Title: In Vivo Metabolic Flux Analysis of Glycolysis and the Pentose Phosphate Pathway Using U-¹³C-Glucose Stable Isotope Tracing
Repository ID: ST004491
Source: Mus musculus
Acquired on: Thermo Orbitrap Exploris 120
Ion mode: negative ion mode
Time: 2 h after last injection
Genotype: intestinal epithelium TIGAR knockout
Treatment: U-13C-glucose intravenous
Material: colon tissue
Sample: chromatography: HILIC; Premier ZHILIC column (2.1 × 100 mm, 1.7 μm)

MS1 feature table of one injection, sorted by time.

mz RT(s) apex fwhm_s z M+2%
134.8947 87 2.0e6 10 - -
250.9721 87 1.1e6 5 - -
121.0295 87 6.3e5 3 1 -
89.0244 87 4.5e5 8 - -
154.9474 88 3.7e5 2 - -
172.9579 88 2.5e5 2 - -
115.9445 88 2.5e5 3 - -
118.9271 89 4.0e5 2 - -
134.0472 89 2.9e5 2 - -
271.9404 90 4.5e5 7 - -
233.8672 90 3.2e5 6 - -
234.9758 91 2.4e6 8 - -
211.9193 91 2.9e5 7 - -
304.9791 91 2.7e5 8 1 -
201.0255 92 8.2e5 9 - -
229.9299 92 5.2e5 7 - -
118.9269 92 3.4e5 3 - -
131.0714 93 8.0e5 3 1 7
89.0244 93 3.4e5 2 - -
168.9894 93 8.2e5 1 - -
146.9659 93 2.6e5 1 - -
290.9450 93 2.6e5 2 - -
161.9136 94 1.2e6 1 - -
146.9660 94 7.4e5 3 - -
115.9207 94 3.6e5 4 - -
89.0244 94 3.6e5 3 - -
216.8803 94 2.6e5 4 - -
236.8416 94 2.5e5 4 - -
106.9184 94 1.3e6 1 - -
171.8853 94 8.5e5 3 - -
217.8782 94 5.1e5 3 - -
173.8824 94 2.7e5 3 - -
235.8439 95 5.7e5 3 - -
106.9185 95 1.9e6 1 - -
225.9266 95 1.1e6 2 - -
202.0788 95 9.1e5 2 1 -
249.8920 95 8.1e5 2 - -
247.8985 95 4.7e5 2 - -
203.0866 95 4.7e5 2 - -
241.9227 95 4.6e5 3 - -
197.9064 95 1.4e6 2 1 56
240.9249 95 4.8e5 3 - -
168.9894 96 9.3e5 6 - -
161.9136 96 1.2e6 2 - -
142.9986 96 3.4e5 1 - -
335.9758 96 3.4e5 2 - -
134.0472 96 2.9e5 9 1 -
334.9780 96 3.9e5 2 1 40
99.0087 96 3.4e5 1 - -
254.0154 97 1.2e6 3 1 -
146.9660 97 7.0e5 1 - -
194.9058 97 3.1e5 1 - -
236.0048 97 5.4e5 2 1 -
161.9138 97 5.2e5 2 - -
117.9287 97 1.0e6 1 - -
201.0255 97 8.5e5 2 - -
129.0193 97 6.3e5 1 - -
89.0244 97 3.3e5 1 - -
118.9269 97 2.5e5 1 - -
167.9795 98 2.5e5 2 - -
330.0268 98 3.6e5 3 1 -
149.9866 98 3.2e5 1 - -
153.0670 98 3.1e5 3 1 -
112.9856 98 2.8e5 7 1 -
112.9879 98 3.7e5 7 1 -
272.9345 98 3.0e5 7 - -
290.9450 99 1.4e6 7 - -
117.9287 99 1.3e6 11 - -
173.0091 99 1.3e6 6 1 2
226.9964 99 1.1e6 9 1 34
99.0088 99 9.5e5 6 - -
142.9986 99 8.0e5 5 1 -
129.0193 99 7.8e5 2 1 -
111.0088 99 4.3e5 8 1 -
71.0138 99 3.8e5 8 1 -
72.9931 99 2.6e5 1 - -
118.9269 99 3.9e5 2 - -
114.9493 99 3.1e5 3 - -
191.0197 99 2.8e5 6 - -
89.0244 100 4.0e5 2 - -
87.0087 100 2.8e5 3 - -
72.9931 101 1.2e6 4 1 -
100.0040 101 5.7e5 4 - -
89.0244 101 5.0e5 1 - -
134.8947 102 9.5e5 10 - -
216.9446 102 6.3e5 2 1 -
198.9340 102 6.2e5 2 1 3
89.0244 102 6.0e5 8 - -
136.8917 102 3.1e5 8 - -
288.9294 102 1.0e6 3 1 3
114.9493 102 3.1e5 3 - -
256.0285 104 1.7e6 3 1 5
233.8672 104 2.6e5 13 - -
211.9193 104 2.5e5 13 - -
136.8920 104 2.4e5 2 - -
271.9404 104 4.2e5 13 - -
229.9299 105 4.3e5 13 - -
203.0231 106 2.6e5 9 1 -
114.9493 107 3.8e5 5 - -
118.9269 107 3.3e5 11 - -
